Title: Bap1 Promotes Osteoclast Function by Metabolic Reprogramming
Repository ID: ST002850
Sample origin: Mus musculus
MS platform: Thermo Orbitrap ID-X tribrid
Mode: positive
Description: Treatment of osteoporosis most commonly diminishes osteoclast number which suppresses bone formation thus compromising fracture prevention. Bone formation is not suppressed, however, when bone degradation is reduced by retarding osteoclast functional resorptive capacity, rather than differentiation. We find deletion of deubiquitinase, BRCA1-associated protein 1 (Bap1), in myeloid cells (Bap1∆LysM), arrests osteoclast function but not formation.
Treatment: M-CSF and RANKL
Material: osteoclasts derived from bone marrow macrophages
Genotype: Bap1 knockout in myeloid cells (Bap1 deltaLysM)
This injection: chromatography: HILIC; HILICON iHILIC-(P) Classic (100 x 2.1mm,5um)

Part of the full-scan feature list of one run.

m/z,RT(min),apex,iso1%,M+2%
132.102,0.94,8.5e4,-,-
590.382,0.94,8.4e4,-,-
572.299,0.94,7.4e4,-,-
415.292,0.94,7.3e4,-,-
312.217,0.94,7.2e4,-,-
616.398,0.94,6.9e4,-,-
415.234,0.94,6.9e4,-,-
622.387,0.94,6.1e4,-,-
166.086,0.94,6.1e4,-,-
618.413,0.94,5.7e4,-,-
341.305,0.94,5.4e4,-,-
779.464,0.94,5.2e4,-,-
160.043,0.97,7.1e4,-,-
141.091,0.97,1.8e4,-,-
288.192,1.00,8.9e4,-,-
413.276,1.02,1.6e5,-,-
543.350,1.02,1.6e5,-,-
119.084,1.05,1.6e5,-,-
146.980,1.05,1.3e5,-,-
118.065,1.08,1.3e5,-,-
446.254,1.08,1.3e5,-,-
198.149,1.08,8.5e4,-,-
818.570,1.08,6.1e4,-,-
558.319,1.11,1.6e5,-,-
81.395,1.11,1.5e5,-,-
105.070,1.11,1.2e5,-,-
89.843,1.11,1.1e5,-,-
742.575,1.14,1.4e5,-,-
81.395,1.14,1.3e5,-,-
752.523,1.14,1.3e5,-,-
508.304,1.14,1.2e5,-,-
84.510,1.14,1.0e5,-,-
716.559,1.16,1.5e5,68,-
680.523,1.16,1.1e5,-,-
556.340,1.16,9.4e4,-,-
678.472,1.19,1.6e5,-,-
270.191,1.19,1.5e5,-,-
620.393,1.19,1.1e5,-,-
401.262,1.19,1.1e5,-,-
636.424,1.19,1.0e5,-,-
359.229,1.19,1.0e5,-,-
115.075,1.19,9.2e4,-,-
602.464,1.19,8.9e4,-,-
361.274,1.19,8.7e4,-,-
488.301,1.19,8.5e4,-,-
472.276,1.19,5.5e4,-,-
304.285,1.22,1.7e5,-,-
676.455,1.22,1.6e5,53,-
290.284,1.22,1.5e5,-,-
405.235,1.22,1.2e5,-,-
339.104,1.22,1.2e5,-,-
226.165,1.22,9.0e4,-,-
304.187,1.22,7.3e4,-,-
217.155,1.25,1.7e5,-,-
371.228,1.25,1.5e5,-,-
164.074,1.25,1.4e5,-,-
135.102,1.25,1.2e5,-,-
622.356,1.25,1.2e5,-,-
120.081,1.25,9.8e4,-,-
223.108,1.25,7.5e4,-,-
387.224,1.25,6.8e4,-,-
170.118,1.28,1.7e5,-,-
572.371,1.28,1.7e5,-,-
506.360,1.28,8.0e4,-,-
374.363,1.30,1.7e5,-,-
536.371,1.30,1.5e5,-,-
286.176,1.30,1.4e5,-,-
371.327,1.30,1.4e5,-,-
440.250,1.42,1.3e5,-,-
123.080,1.42,1.3e5,-,-
176.093,1.42,1.2e5,-,-
105.045,1.42,9.0e4,-,-
202.078,1.42,2.3e3,-,-
104.071,1.45,1.2e5,-,-
444.245,1.47,1.4e5,-,-
414.235,1.47,8.2e4,-,-
332.331,1.50,1.5e5,-,-
247.167,1.53,1.3e5,-,-
134.081,1.53,8.1e4,-,-
165.113,1.53,5.1e4,-,-
286.176,1.53,4.9e4,-,-
744.554,1.53,4.6e4,-,-
114.091,1.53,3.8e4,-,-
576.465,1.53,3.4e4,-,-
804.553,1.53,2.9e4,-,-
90.055,1.56,1.1e5,-,-
133.063,1.56,5.5e4,-,-
288.253,1.56,5.1e4,-,-
141.114,1.56,5.0e4,-,-
119.086,1.56,4.8e4,-,-
718.537,1.56,4.3e4,-,-
416.206,1.56,3.3e4,-,-
828.498,1.56,3.1e4,-,-
91.029,1.59,1.3e5,-,-
262.238,1.59,8.9e4,-,-
537.260,1.59,4.5e4,-,-
551.319,1.59,2.9e4,-,-
96.044,1.59,2.7e4,-,-
120.066,1.62,1.3e5,-,-
298.093,1.62,6.1e4,-,-
97.040,1.62,3.5e4,-,-
402.071,1.62,3.4e4,-,-
509.184,1.62,1.8e4,-,-
446.225,1.65,4.9e4,-,-
228.196,1.65,4.1e4,-,-
122.060,1.65,4.1e4,-,-
246.145,1.65,2.0e4,-,-
94.065,1.65,1.7e4,-,-
146.980,1.68,1.3e5,-,-
144.066,1.68,9.5e4,-,-
430.266,1.68,3.1e4,-,-
95.086,1.68,1.2e4,-,-
148.097,1.71,1.0e5,-,-
147.076,1.71,6.4e4,-,-
132.056,1.71,4.9e4,-,-
116.071,1.71,4.6e4,-,-
120.081,1.71,3.1e4,-,-
130.159,1.71,3.0e4,-,-
606.297,1.71,2.8e4,-,-
242.100,1.71,2.3e4,-,-
197.103,1.71,2.3e4,-,-
797.452,1.71,2.0e4,-,-
179.107,1.71,1.7e4,-,-
362.086,1.71,1.4e4,-,-
154.123,1.71,1.0e4,-,-
167.093,1.74,1.4e5,-,-
387.170,1.74,5.5e4,-,-
274.140,1.74,3.8e4,-,-
226.180,1.74,3.3e4,-,-
285.098,1.74,2.4e4,-,-
251.150,1.74,2.3e4,-,-
306.128,1.74,2.3e4,-,-
88.076,1.74,2.0e4,-,-
69.045,1.74,2.0e4,-,-
129.066,1.74,1.8e4,-,-
186.113,1.74,1.4e4,-,-
286.310,1.77,1.7e5,23,-
235.119,1.77,5.5e4,-,-
97.065,1.77,3.7e4,-,-
131.118,1.77,3.0e4,-,-
104.107,1.77,2.7e4,-,-
122.081,1.77,2.2e4,-,-
602.350,1.77,2.2e4,-,-
139.075,1.77,2.1e4,-,-
136.112,1.77,2.0e4,-,-
324.202,1.77,1.7e4,-,-
139.087,1.77,1.6e4,-,-
257.150,1.77,1.4e4,-,-
489.267,1.77,1.2e4,-,-
180.032,1.77,1.2e4,-,-
201.123,1.77,1.2e4,-,-
272.160,1.80,8.5e4,-,-
170.092,1.80,6.4e4,-,-
85.076,1.80,5.3e4,-,-
110.071,1.80,4.4e4,-,-
178.053,1.80,3.8e4,-,-
173.092,1.80,2.7e4,-,-
276.155,1.80,2.2e4,-,-
139.095,1.80,1.8e4,-,-
188.092,1.80,1.7e4,-,-
96.056,1.80,1.7e4,-,-
386.254,1.80,1.6e4,-,-
108.068,1.80,1.4e4,-,-
366.249,1.80,1.3e4,-,-
426.235,1.82,1.5e5,24,-
239.114,1.82,6.3e4,-,-
180.077,1.82,3.2e4,-,-
239.139,1.82,2.2e4,-,-
113.071,1.82,2.1e4,-,-
332.316,1.82,1.8e4,-,-
140.082,1.82,1.8e4,-,-
345.087,1.82,1.8e4,-,-
361.154,1.82,1.7e4,-,-
338.217,1.82,1.5e4,-,-
427.219,1.82,1.3e4,-,-
195.138,1.82,1.2e4,-,-
248.170,1.82,1.2e4,-,-
125.082,1.82,1.2e4,-,-
215.128,1.82,1.1e4,-,-
171.076,1.85,1.0e5,-,-
160.043,1.85,3.4e4,-,-
898.442,1.85,2.4e4,-,-
332.693,1.85,2.1e4,-,-
193.108,1.85,2.1e4,-,-
250.094,1.85,2.1e4,-,-
114.055,1.85,2.0e4,-,-
318.191,1.85,2.0e4,-,-
477.305,1.85,1.9e4,-,-
113.060,1.85,1.9e4,-,-
208.064,1.85,1.9e4,-,-
244.191,1.85,1.6e4,-,-
185.092,1.85,1.4e4,-,-
324.121,1.85,1.3e4,-,-
367.172,1.85,1.3e4,-,-
354.114,1.85,1.2e4,-,-
368.156,1.85,1.1e4,-,-
74.096,1.88,1.3e5,-,-
83.060,1.88,1.2e5,-,-
162.076,1.88,9.5e4,-,-
288.290,1.88,8.8e4,17,-
336.156,1.88,6.1e4,-,-
483.256,1.88,5.4e4,28,-
260.186,1.88,5.3e4,-,-
329.182,1.88,4.1e4,-,-
187.108,1.88,4.1e4,-,-
482.225,1.88,3.7e4,-,-
830.404,1.88,3.7e4,55,-
375.099,1.88,2.9e4,-,-
156.066,1.88,2.9e4,-,-
343.198,1.88,2.8e4,-,-
631.355,1.88,2.6e4,-,-
99.044,1.88,2.4e4,-,-
111.080,1.88,2.2e4,-,-
245.095,1.88,2.1e4,-,-
121.101,1.88,2.0e4,-,-
571.266,1.88,1.9e4,-,-
206.102,1.88,1.9e4,-,-
302.171,1.88,1.7e4,-,-
400.219,1.88,1.6e4,-,-
211.133,1.88,1.6e4,-,-
418.230,1.88,1.5e4,-,-
188.070,1.88,1.4e4,-,-
437.203,1.88,1.4e4,-,-
262.140,1.88,1.1e4,-,-
154.061,1.88,9.5e3,-,-
388.219,1.91,1.5e5,16,-
154.017,1.91,1.2e5,-,-
126.022,1.91,4.9e4,-,-
478.230,1.91,4.5e4,-,-
138.066,1.91,3.4e4,-,-
341.080,1.91,2.8e4,-,-
412.210,1.91,2.7e4,40,-
401.185,1.91,2.3e4,-,-
639.367,1.91,2.2e4,89,-
195.088,1.91,2.2e4,-,-
137.096,1.91,2.1e4,-,-
324.053,1.91,2.0e4,-,-
630.853,1.91,2.0e4,-,-
172.116,1.91,1.8e4,-,-
392.228,1.91,1.7e4,-,-
276.126,1.91,1.6e4,-,-
155.107,1.91,1.6e4,-,-
365.207,1.91,1.4e4,-,-
687.215,1.91,1.3e4,-,-
414.333,1.91,1.3e4,-,-
260.161,1.91,1.2e4,-,-
404.214,1.91,1.0e4,-,-
394.243,1.91,9.9e3,-,-
298.347,1.94,1.3e5,28,-
414.235,1.94,7.2e4,28,-
662.315,1.94,4.8e4,27,-
674.403,1.94,3.8e4,-,-
214.091,1.94,3.3e4,-,-
160.097,1.94,2.7e4,-,-
315.166,1.94,2.7e4,-,-
334.113,1.94,2.4e4,-,-
329.008,1.94,2.2e4,-,-
236.059,1.94,1.6e4,-,-
168.077,1.94,1.5e4,-,-
153.066,1.94,1.5e4,-,-
383.218,1.94,1.5e4,-,-
116.107,1.94,1.4e4,-,-
334.186,1.94,1.3e4,-,-
290.135,1.94,1.3e4,-,-
227.128,1.94,1.2e4,-,-
457.241,1.94,8.0e3,-,-
127.039,1.97,1.7e5,-,-
134.081,1.97,1.0e5,-,-
186.087,1.97,4.6e4,-,-
175.999,1.97,3.3e4,-,-
159.076,1.97,1.9e4,-,-
285.290,1.97,1.8e4,-,-
333.177,1.97,1.8e4,-,-
258.222,1.97,1.7e4,-,-
141.091,1.97,1.7e4,-,-
178.123,1.97,1.5e4,-,-
169.086,1.97,1.5e4,-,-
181.122,1.97,1.5e4,-,-
359.139,1.97,1.4e4,-,-
276.232,1.97,1.3e4,-,-
142.086,1.97,1.2e4,-,-
132.077,1.97,1.1e4,-,-
124.084,1.97,1.0e4,-,-
581.353,2.00,4.6e4,61,-
352.124,2.00,2.5e4,-,-
269.124,2.00,2.4e4,-,-
312.363,2.00,1.4e4,-,-
212.103,2.00,1.4e4,-,-
311.185,2.00,1.3e4,-,-
164.038,2.00,1.2e4,-,-
756.554,2.00,9.1e3,-,-
350.217,2.00,8.2e3,-,-
73.076,2.00,7.8e3,-,-
141.066,2.03,1.5e5,-,-
124.076,2.03,3.5e4,-,-
151.098,2.03,2.6e4,-,-
158.081,2.03,2.3e4,-,-
121.966,2.03,1.6e4,-,-
193.122,2.03,1.3e4,-,-
464.214,2.03,8.3e3,-,-
201.087,2.03,8.2e3,-,-
252.109,2.06,4.1e4,-,-
148.060,2.06,3.8e4,-,-
208.118,2.06,1.8e4,-,-
513.267,2.06,1.8e4,-,-
254.160,2.06,1.5e4,-,-
420.259,2.06,1.0e4,-,-
127.039,2.09,1.7e5,-,-
270.315,2.09,1.5e5,18,-
123.080,2.09,1.1e5,-,-
99.055,2.09,6.3e4,-,-
194.118,2.09,1.9e4,-,-
561.267,2.09,1.9e4,-,-
250.128,2.09,1.7e4,-,-
123.067,2.09,1.5e4,-,-
316.103,2.09,1.4e4,-,-
304.212,2.09,1.3e4,-,-
871.431,2.09,1.3e4,-,-
225.098,2.09,1.3e4,-,-
378.249,2.09,1.2e4,-,-
464.206,2.09,1.1e4,-,-
408.259,2.09,8.6e3,-,-
735.573,2.09,7.8e3,-,-
313.176,2.09,7.1e3,-,-
348.202,2.09,6.9e3,-,-
325.053,2.12,6.0e4,-,-
296.089,2.12,2.4e4,-,-
130.050,2.12,2.4e4,-,-
374.203,2.12,1.6e4,-,-
197.981,2.12,1.5e4,-,-
129.077,2.12,1.2e4,-,-
337.151,2.12,1.2e4,-,-
183.102,2.12,1.2e4,-,-
100.112,2.12,1.2e4,-,-
410.338,2.12,1.1e4,-,-
284.331,2.15,4.8e4,-,-
540.278,2.15,1.8e4,-,-
105.070,2.15,1.3e4,-,-
403.233,2.15,1.0e4,-,-
242.113,2.15,1.0e4,-,-
188.128,2.15,1.0e4,-,-
376.233,2.15,9.7e3,-,-
177.127,2.15,9.2e3,-,-
171.102,2.15,8.9e3,-,-
770.881,2.15,8.8e3,-,-
151.112,2.15,7.7e3,-,-
184.133,2.15,7.4e3,-,-
446.196,2.15,7.0e3,-,-
398.239,2.15,6.7e3,-,-
74.096,2.18,1.3e5,-,-
86.096,2.18,5.6e4,-,-
129.102,2.18,2.4e4,-,-
382.244,2.18,1.9e4,-,-
632.416,2.18,1.8e4,-,-
412.254,2.18,1.3e4,-,-
452.250,2.18,9.7e3,-,-
206.154,2.18,8.8e3,-,-
200.128,2.18,8.5e3,-,-
297.242,2.18,7.5e3,-,-
193.134,2.18,6.7e3,-,-
272.186,2.21,3.1e4,-,-
282.279,2.21,2.8e4,-,-
151.061,2.21,2.7e4,-,-
174.077,2.21,1.7e4,-,-
139.112,2.21,1.1e4,-,-
237.149,2.21,1.0e4,-,-
300.129,2.21,9.4e3,-,-
101.107,2.21,9.1e3,-,-
511.287,2.21,7.5e3,-,-
168.032,2.24,8.1e4,-,-
469.241,2.24,2.8e4,-,-
296.043,2.24,1.9e4,-,-
762.367,2.24,1.9e4,-,-
164.092,2.24,1.8e4,-,-
345.177,2.24,1.6e4,-,-
330.060,2.24,1.5e4,-,-
95.086,2.24,1.4e4,-,-
136.006,2.24,1.3e4,-,-
274.165,2.24,1.1e4,-,-
109.065,2.24,1.0e4,-,-
162.055,2.24,9.9e3,-,-
346.223,2.24,9.9e3,-,-
118.124,2.24,8.7e3,-,-
228.123,2.24,7.8e3,-,-
137.107,2.24,7.6e3,-,-
141.113,2.27,7.6e4,-,-
355.198,2.27,2.5e4,-,-
109.101,2.27,1.6e4,-,-
290.160,2.27,1.1e4,-,-
198.185,2.27,9.9e3,-,-
348.238,2.27,7.9e3,-,-
127.075,2.27,6.8e3,-,-
352.233,2.30,2.6e4,-,-
251.077,2.30,2.0e4,-,-
344.098,2.30,1.6e4,-,-
204.044,2.30,1.2e4,-,-
812.896,2.30,9.6e3,-,-
332.207,2.30,9.0e3,-,-
126.077,2.30,8.6e3,-,-
133.101,2.30,8.3e3,-,-
